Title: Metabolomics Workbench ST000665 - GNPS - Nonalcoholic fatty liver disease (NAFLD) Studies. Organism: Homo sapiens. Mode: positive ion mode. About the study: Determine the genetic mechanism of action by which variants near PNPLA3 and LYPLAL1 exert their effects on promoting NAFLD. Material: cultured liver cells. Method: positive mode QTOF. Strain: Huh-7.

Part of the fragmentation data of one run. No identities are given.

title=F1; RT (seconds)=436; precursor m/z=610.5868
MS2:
pk 59.0624 162
pk 310.2458 37
pk 311.2580 279
pk 312.2620 467
pk 313.2645 279
pk 337.2743 134
pk 338.2771 320
pk 339.2815 282
pk 340.2947 93
pk 341.2964 93
pk 537.5353 73
pk 573.4949 31
pk 575.4936 999
pk 593.5075 233
pk 610.5813 682

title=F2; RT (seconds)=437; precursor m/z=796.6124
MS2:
pk 184.0735 58
pk 653.5537 55
pk 654.5530 102
pk 655.5605 999
pk 737.5082 44

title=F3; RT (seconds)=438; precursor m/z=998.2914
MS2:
pk 221.0806 7
pk 223.0623 13
pk 266.9990 16
pk 281.0504 56
pk 295.1073 7
pk 297.0818 18
pk 341.0192 60
pk 355.0700 172
pk 359.0297 13
pk 371.1009 195
pk 429.0897 149
pk 445.1219 132
pk 503.1067 72
pk 519.1388 16
pk 574.5112 11
pk 577.1322 12
pk 655.5613 13
pk 725.1581 7
pk 762.6143 11
pk 947.1897 6
pk 963.2510 121
pk 995.0775 6
pk 998.2855 999

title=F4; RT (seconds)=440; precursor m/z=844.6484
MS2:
pk 184.0731 152
pk 659.5991 36
pk 784.5818 36
pk 786.6004 999
pk 844.6422 302

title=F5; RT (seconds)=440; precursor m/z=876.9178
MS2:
pk 184.0733 40
pk 340.3945 977
pk 537.5370 118
pk 577.5180 41
pk 876.9205 999

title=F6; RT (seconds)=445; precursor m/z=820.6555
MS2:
pk 184.0733 161
pk 679.5652 156
pk 762.5991 999

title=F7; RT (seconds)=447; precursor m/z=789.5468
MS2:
pk 86.0982 38
pk 125.0006 94
pk 184.0735 999
pk 184.9637 69
pk 185.0762 368
pk 525.3746 45
pk 787.0909 185

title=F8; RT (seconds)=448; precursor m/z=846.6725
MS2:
pk 184.0737 130
pk 705.5808 34
pk 788.6142 999
pk 846.6660 140

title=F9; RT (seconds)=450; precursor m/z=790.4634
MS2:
pk 125.0005 50
pk 184.0738 999
pk 185.0767 460
pk 186.0783 199
pk 788.0805 111

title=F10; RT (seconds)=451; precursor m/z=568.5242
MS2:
pk 236.2360 35
pk 237.2410 62
pk 264.2695 148
pk 265.2720 243
pk 266.2757 129
pk 282.2813 50
pk 285.2440 44
pk 286.2466 39
pk 311.2588 106
pk 312.2628 99
pk 313.2738 171
pk 314.2773 188
pk 339.2901 41
pk 340.2914 49
pk 520.5412 39
pk 532.5359 95
pk 550.4858 161
pk 550.5444 999
pk 551.5497 171

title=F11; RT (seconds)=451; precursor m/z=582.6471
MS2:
pk 217.1983 36
pk 270.2420 127
pk 281.2916 66
pk 282.2798 187
pk 283.2301 82
pk 285.2436 41
pk 298.2757 76
pk 299.3094 126
pk 309.2448 215
pk 309.3223 65
pk 311.2605 730
pk 313.2740 999
pk 326.3182 67
pk 339.2872 129
pk 537.5380 752
pk 547.4715 832
pk 549.4987 81
pk 565.4793 164
pk 565.5662 35

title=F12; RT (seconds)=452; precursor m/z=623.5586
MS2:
pk 285.2431 76
pk 286.2477 62
pk 299.2596 35
pk 311.2597 148
pk 312.2623 152
pk 323.2564 50
pk 324.2616 70
pk 325.2737 192
pk 326.2786 202
pk 337.2748 155
pk 338.2773 185
pk 339.2904 123
pk 340.2934 161
pk 351.2906 82
pk 352.2936 118
pk 377.3062 38
pk 378.3109 64
pk 588.5077 999
pk 606.5186 249
